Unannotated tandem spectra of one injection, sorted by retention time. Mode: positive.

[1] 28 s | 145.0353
56.9653;0.04 69.0338;0.02 81.0335;0.01 84.9599;1.00 85.0286;0.03 85.0398;0.01 85.9632;0.02 86.9558;0.01 97.0078;0.06 99.0441;0.05 100.1122;0.03 102.9703;0.24 104.0088;0.02 118.9676;0.01 120.9810;0.11 121.9663;0.05 122.0193;0.75 126.9721;0.01 127.0388;0.01 135.0076;0.01 140.9514;0.01 145.0358;0.01

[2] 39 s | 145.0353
56.9653;0.04 69.0338;0.01 71.0495;0.02 78.9972;0.01 81.0338;0.01 84.9599;1.00 85.0286;0.03 85.9633;0.03 86.9558;0.01 97.0077;0.05 99.0440;0.04 100.1121;0.03 102.9704;0.25 103.9559;0.01 104.0088;0.01 120.9809;0.10 121.9664;0.04 122.0194;0.67 125.9864;0.01 126.9722;0.01 127.0392;0.01 135.0078;0.01 138.9916;0.01 145.0360;0.01

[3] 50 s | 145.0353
56.9653;0.05 62.9296;0.01 69.0340;0.02 71.0495;0.02 78.9973;0.01 84.9598;1.00 85.0286;0.03 85.0399;0.02 85.9632;0.03 97.0077;0.07 99.0441;0.05 100.1120;0.03 102.9703;0.23 104.0085;0.02 104.0455;0.01 118.9671;0.01 120.9809;0.11 121.9663;0.06 122.0193;0.82 123.0230;0.01 127.0392;0.01 135.0079;0.01 138.9917;0.01 145.0357;0.01

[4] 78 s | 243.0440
56.9655;0.03 102.0917;0.03 109.0691;0.02 179.0020;0.11 197.0123;1.00 198.0160;0.05 215.0231;0.41 220.0284;0.04

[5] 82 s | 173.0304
71.9297;0.01 86.0964;0.02 89.0712;0.02 89.9401;0.05 90.9034;0.23 99.0030;0.10 100.1123;0.11 107.9507;0.06 108.9145;0.02 109.1012;0.01 122.0193;0.59 124.0189;0.01 125.9614;0.06 128.1436;0.03 129.0298;0.01 129.8669;0.01 130.0614;0.03 130.9667;0.10 131.0823;0.01 131.9301;0.22 132.0039;0.19 145.0360;0.02 148.9772;0.22 149.9407;0.58 149.9608;0.02 150.0144;1.00 151.0186;0.01 167.9517;0.02

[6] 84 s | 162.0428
73.0289;0.04 80.9453;0.07 84.9598;0.47 98.9560;0.07 102.9706;0.10 116.9660;0.43 117.0540;0.05 120.9813;0.04 121.0165;0.26 138.9868;0.10 139.0269;0.32 139.9823;1.00 140.0303;0.08 162.0431;0.34

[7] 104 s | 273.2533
72.9569;0.23 109.1006;0.28 165.8176;0.22 175.1490;0.38 177.0799;0.28 228.1969;1.00 249.2466;0.24 251.1481;0.30

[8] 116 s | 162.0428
73.0287;0.07 89.0603;0.05 107.0806;0.05 117.0532;0.06 121.0162;1.00 134.0822;0.06 139.0266;0.83 139.9818;0.20 154.8124;0.07 162.0428;1.00

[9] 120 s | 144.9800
59.0609;0.05 60.0448;0.01 62.9295;0.16 85.0398;0.11 100.1121;0.04 103.9556;0.08 121.9662;1.00 122.0195;0.01 122.9695;0.01 144.9823;0.05

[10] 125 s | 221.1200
51.0105;0.03 57.0680;0.07 57.0703;0.45 80.9483;0.05 90.9772;0.04 111.9686;0.15 139.9637;0.05 146.0242;0.05 147.0442;1.00 153.9804;0.08 156.9700;0.10 157.9741;0.16 165.0547;0.55 203.1063;0.07 210.9835;0.04 214.7572;0.04

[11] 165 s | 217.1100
135.9265;0.11 151.9383;0.14 153.9368;0.54 175.0990;0.09 184.0482;0.06 200.1180;0.05 217.1062;1.00

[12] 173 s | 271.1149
170.8638;0.05 197.2007;0.05 230.1401;0.23 271.1150;1.00

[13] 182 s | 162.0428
54.0109;0.06 60.9673;0.05 76.8841;0.05 97.0963;0.05 116.9724;0.10 117.9800;0.08 121.0162;0.82 121.0768;0.07 132.9911;0.10 139.0270;0.96 139.9833;0.06 162.0429;1.00

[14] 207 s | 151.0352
67.9353;0.04 68.9825;0.04 78.9990;0.07 82.0139;0.07 84.9598;0.04 86.9928;0.10 87.0041;0.19 88.0043;1.00 89.0599;0.05 97.0096;0.58 100.0243;0.44 101.0249;0.04 105.0033;0.23 110.0087;0.08 111.0202;0.13 113.9638;0.06 115.9641;0.17 116.9720;0.03 118.0350;0.17 122.0193;0.07 123.0137;0.04 126.9720;0.04 128.0193;0.85 129.0205;0.07 131.9742;0.03 133.9747;0.11 138.9802;0.09 146.0297;0.15

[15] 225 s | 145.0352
56.9652;0.03 62.9294;0.06 78.9974;0.01 84.9598;1.00 85.0286;0.02 85.0397;0.01 85.9632;0.03 86.9558;0.01 97.0077;0.05 99.0441;0.02 100.1119;0.01 102.9703;0.26 103.9556;0.03 104.0086;0.01 116.9724;0.01 118.9673;0.02 120.9808;0.11 121.9662;0.38 122.0193;0.67 135.0075;0.01 138.9915;0.01

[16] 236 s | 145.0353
56.9653;0.03 62.9294;0.05 78.9973;0.01 84.9598;0.99 85.0285;0.02 85.0398;0.03 85.9631;0.02 97.0076;0.09 99.0441;0.03 100.1122;0.03 102.9703;0.24 103.9558;0.02 104.0084;0.01 116.9720;0.01 118.9675;0.02 120.9808;0.11 121.9662;0.27 122.0193;1.00 123.0230;0.01 125.9863;0.01 127.0390;0.01 138.9915;0.01 145.0352;0.02

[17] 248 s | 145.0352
56.9653;0.03 59.0608;0.02 60.0448;0.02 62.9294;0.06 81.0145;0.03 84.9598;0.68 85.0286;0.02 85.0397;0.05 85.9629;0.01 90.0198;0.02 97.0076;0.08 98.0599;0.01 99.0439;0.02 100.1121;0.04 102.9703;0.16 103.9557;0.03 104.0087;0.02 104.0456;0.01 118.9675;0.01 120.9807;0.08 121.9662;0.37 122.0193;1.00 123.0229;0.01 145.0355;0.03

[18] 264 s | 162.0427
73.0286;0.08 80.9452;0.14 84.9598;0.42 97.1163;0.03 98.9560;0.05 102.9700;0.05 115.9702;0.06 116.9656;0.33 121.0160;0.27 138.9858;0.07 139.0268;0.32 139.9821;1.00 140.0299;0.07 162.0426;0.23

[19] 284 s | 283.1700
73.0291;0.08 74.9311;0.05 80.9482;0.12 89.0597;1.00 108.8997;0.05 133.0867;0.36 161.9503;0.06 177.1128;0.07 239.1496;0.07

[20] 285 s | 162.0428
84.9600;0.07 116.9661;0.09 121.0162;0.76 139.0268;1.00 139.9823;0.50 162.0430;0.79

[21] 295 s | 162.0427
84.9601;0.07 121.0161;0.98 121.0761;0.07 123.9847;0.07 139.0265;1.00 139.9825;0.14 162.0428;0.98

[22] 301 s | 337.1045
64.0586;0.05 80.9480;0.13 82.9450;0.24 166.8143;0.06 249.7629;0.07 305.0009;0.06 337.1045;1.00

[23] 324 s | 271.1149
75.9306;0.04 82.9451;0.09 124.0874;0.06 230.1400;0.10 271.1153;1.00

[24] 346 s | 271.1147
57.0704;0.03 157.1747;0.04 230.1398;0.13 252.2658;0.04 271.1151;1.00

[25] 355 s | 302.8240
63.0114;0.06 162.9071;1.00 184.8896;0.10

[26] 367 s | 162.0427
56.9151;0.05 73.0286;0.09 116.9726;0.08 121.0161;0.67 130.1255;0.05 139.0266;0.89 139.9822;0.22 162.0428;1.00

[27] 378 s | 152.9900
68.9430;0.03 70.9421;0.50 71.9405;0.05 78.9989;0.05 79.9969;0.03 88.0043;0.59 88.9524;0.23 89.0020;0.53 97.0096;0.33 98.0073;0.33 100.0143;0.16 101.0115;0.15 106.9630;0.05 109.0198;0.03 110.0164;0.03 111.0201;0.07 111.9684;1.00 112.0180;0.10 112.9658;0.04 115.9642;0.12 116.9724;0.03 117.9596;0.08 125.0598;0.03 129.9790;0.48 133.9746;0.07 135.9703;0.07 138.9801;0.05 140.9755;0.05

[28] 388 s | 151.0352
67.9353;0.03 68.9825;0.05 78.9989;0.07 82.0139;0.07 84.9599;0.05 86.9928;0.13 87.0041;0.22 88.0043;0.78 89.0597;0.04 97.0096;0.50 100.0244;0.54 101.0252;0.03 105.0034;0.28 110.0086;0.09 111.0202;0.11 113.9638;0.09 115.9641;0.15 118.0350;0.17 122.0193;0.07 123.0137;0.05 126.9720;0.03 128.0193;1.00 129.0206;0.08 131.9743;0.05 133.9748;0.10 138.9800;0.08 146.0298;0.19 151.0356;0.03

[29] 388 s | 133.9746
56.9653;0.16 58.9609;0.09 72.9375;0.06 74.9312;0.04 74.9378;0.16 84.9598;1.00 89.0020;0.24 90.0008;0.92 91.0005;0.31 91.0230;0.05 92.9003;0.05 92.9495;0.22 98.0073;0.19 99.0061;0.70 100.0060;0.16 101.0111;0.13 102.9703;0.26 108.0113;0.04 110.9599;0.05 113.9639;0.09 115.9640;0.17 117.9595;0.07 119.9573;0.19 120.9649;0.05 120.9808;0.12 121.9567;0.08 131.9746;0.05 133.9746;0.06

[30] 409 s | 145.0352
56.9653;0.04 62.9295;0.06 71.0495;0.01 78.9973;0.01 84.9598;1.00 85.0286;0.02 85.0398;0.01 85.9632;0.02 86.9558;0.01 97.0078;0.05 99.0441;0.03 100.1123;0.01 102.9703;0.23 103.9557;0.03 104.0086;0.02 113.9638;0.01 116.9722;0.02 118.9676;0.03 119.9752;0.01 120.9809;0.10 121.9662;0.39 122.0193;0.66 123.0228;0.01 125.9863;0.01 127.0388;0.01 145.0355;0.01

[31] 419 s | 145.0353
56.9653;0.04 62.9294;0.05 78.9972;0.01 84.9598;0.99 85.0285;0.02 85.0397;0.03 85.9631;0.03 97.0078;0.09 99.0442;0.04 100.1123;0.02 102.9703;0.24 103.9556;0.03 104.0085;0.02 116.9720;0.02 118.9674;0.03 120.9809;0.10 121.9662;0.26 122.0193;1.00 123.0229;0.01 127.0390;0.02 135.0078;0.02 145.0354;0.02

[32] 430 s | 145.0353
56.9652;0.03 62.9295;0.03 78.9972;0.01 84.9598;0.79 85.0285;0.02 85.0398;0.03 85.9631;0.01 90.0198;0.01 97.0077;0.08 99.0442;0.03 100.1121;0.03 102.9703;0.19 103.9557;0.02 104.0088;0.02 118.9675;0.02 120.9808;0.09 121.9662;0.25 122.0193;1.00 123.0226;0.01 135.0076;0.01 145.0355;0.02

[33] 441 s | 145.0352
56.9652;0.03 60.0449;0.01 62.9295;0.06 78.9973;0.01 81.0145;0.04 84.9598;0.67 85.0285;0.02 85.0397;0.06 85.9631;0.01 90.0197;0.02 97.0077;0.08 99.0441;0.02 100.1122;0.03 102.9704;0.16 103.9557;0.04 104.0085;0.02 104.0456;0.01 118.9671;0.01 120.9810;0.07 121.9663;0.34 122.0193;1.00 145.0352;0.02

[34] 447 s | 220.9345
59.0497;0.11 66.9590;0.07 87.0445;0.28 90.9767;1.00 164.8849;0.06 210.0627;0.05

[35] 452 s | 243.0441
98.9819;0.05 159.9693;0.07 177.9799;0.06 179.0015;0.22 190.9574;0.06 193.9899;0.05 197.0122;1.00 197.1205;0.05 215.0235;0.37

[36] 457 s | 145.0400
56.9653;0.03 59.0608;0.03 60.0448;0.03 60.9582;0.01 62.9295;0.09 79.0181;0.01 81.0145;0.09 84.9598;0.58 85.0284;0.03 85.0398;0.11 89.0213;0.02 90.0198;0.04 97.0077;0.09 99.0442;0.02 100.1121;0.05 102.9704;0.14 103.9555;0.04 104.0086;0.03 104.0455;0.01 120.9810;0.07 121.9662;0.58 122.0193;1.00 135.0077;0.02

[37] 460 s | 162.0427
69.0502;0.02 73.0285;0.04 80.9452;0.13 82.1124;0.02 84.9598;0.45 102.9703;0.12 115.9704;0.03 116.9660;0.47 120.0480;0.03 121.0160;0.22 128.0561;0.03 138.0334;0.04 138.9859;0.06 139.0270;0.20 139.9822;1.00 140.0302;0.15 162.0431;0.20

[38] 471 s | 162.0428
73.0286;0.06 80.9453;0.22 84.9599;0.42 99.0440;0.05 102.9708;0.08 116.9658;0.46 121.0162;0.31 138.9863;0.08 139.0263;0.36 139.9821;1.00 140.0302;0.18 162.0429;0.41

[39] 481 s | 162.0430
78.0353;0.06 80.9453;0.10 84.9599;0.35 105.0335;0.12 107.0493;0.38 116.9665;0.41 121.0165;0.53 124.9001;0.05 135.0811;0.25 138.9864;0.08 139.0269;0.64 139.9821;1.00 151.0299;0.08 162.0432;0.74

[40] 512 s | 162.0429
105.0336;0.06 121.0163;0.84 139.0267;1.00 139.9825;0.15 162.0432;0.89

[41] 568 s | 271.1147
76.0983;0.02 79.8762;0.03 225.1093;0.04 230.1422;0.04 271.1147;1.00

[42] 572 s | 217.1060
80.9481;0.06 128.1277;0.05 153.9369;0.13 175.0984;0.07 176.0811;0.08 217.1052;1.00

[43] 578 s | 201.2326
128.1434;1.00 184.8063;0.04

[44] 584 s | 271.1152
78.0950;0.05 81.1069;0.05 90.9583;0.05 123.1462;0.06 143.0697;0.06 155.1451;0.06 158.1546;0.08 175.0744;0.07 200.2254;0.06 230.1395;0.12 271.1149;1.00

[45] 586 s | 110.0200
68.0499;0.02 69.0450;0.03 70.0290;0.02 70.0655;0.03 72.9374;0.02 77.9989;0.08 83.0605;0.01 86.0064;0.03 87.0042;1.00 88.0043;0.10 90.9477;0.03 93.0447;0.02 96.0094;0.11 97.0096;0.07

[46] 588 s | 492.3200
57.0705;0.07 122.9126;0.04 160.0787;0.04 181.0002;0.04 185.8546;0.04 251.0473;0.48 268.3130;0.04 307.1088;0.67 333.7390;0.04 363.1723;1.00 364.1789;0.07 419.2350;0.33 475.2956;0.09 487.3442;0.05

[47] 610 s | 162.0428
80.0173;0.06 83.0497;0.06 90.9770;0.07 116.9656;0.07 121.0163;0.80 135.0309;0.08 139.0268;1.00 139.9822;0.42 162.0432;0.81

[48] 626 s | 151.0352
67.9353;0.04 68.9825;0.05 78.9990;0.08 82.0140;0.07 84.9598;0.05 86.9929;0.11 87.0041;0.26 88.0043;0.99 89.0598;0.05 97.0096;0.62 100.0244;0.49 101.0251;0.03 105.0033;0.29 110.0086;0.10 111.0202;0.14 113.9638;0.09 115.9642;0.18 116.9721;0.04 118.0350;0.19 122.0192;0.06 123.0140;0.05 126.9719;0.05 128.0193;1.00 129.0203;0.07 131.9743;0.05 133.9748;0.12 138.9802;0.10 146.0299;0.17

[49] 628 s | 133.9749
56.9652;0.13 58.9610;0.07 72.9374;0.05 74.9378;0.10 84.9598;1.00 89.0020;0.23 90.0008;0.79 90.9478;0.03 91.0006;0.27 91.0228;0.03 92.9004;0.03 92.9495;0.18 98.0073;0.16 98.0184;0.03 99.0061;0.50 99.9870;0.04 100.0059;0.17 101.0110;0.10 102.9703;0.24 110.9603;0.03 113.9637;0.12 115.9642;0.14 117.9592;0.06 119.9573;0.12 120.9810;0.12 121.9568;0.04 131.9741;0.06 133.9747;0.04

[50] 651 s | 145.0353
56.9653;0.03 62.9295;0.07 71.0494;0.02 72.9375;0.01 84.9599;1.00 85.0286;0.01 85.9632;0.03 86.9559;0.01 90.9477;0.01 97.0077;0.05 99.0442;0.04 100.1122;0.02 102.9703;0.24 103.9556;0.04 104.0087;0.01 113.9638;0.02 116.9721;0.02 118.9674;0.04 119.9756;0.01 120.9809;0.11 121.9662;0.43 122.0193;0.61 125.9865;0.01 126.9721;0.01 138.9919;0.01 145.0358;0.01

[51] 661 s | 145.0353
56.9653;0.04 62.9295;0.03 71.0496;0.01 78.9974;0.01 84.9599;1.00 85.0285;0.02 85.9633;0.03 97.0077;0.04 99.0441;0.05 100.1123;0.02 102.9703;0.24 103.9560;0.03 116.9724;0.02 118.9676;0.04 119.9753;0.01 120.9810;0.11 121.9663;0.19 122.0193;0.60 126.9718;0.02 127.0389;0.01

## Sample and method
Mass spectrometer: Q Exactive
Study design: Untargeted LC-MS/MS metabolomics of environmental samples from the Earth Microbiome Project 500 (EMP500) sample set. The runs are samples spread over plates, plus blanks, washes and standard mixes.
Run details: method: C18 reversed-phase UHPLC, Q Exactive, positive mode; run type: blank
Study: EMP 500 Metabolomics
Keywords: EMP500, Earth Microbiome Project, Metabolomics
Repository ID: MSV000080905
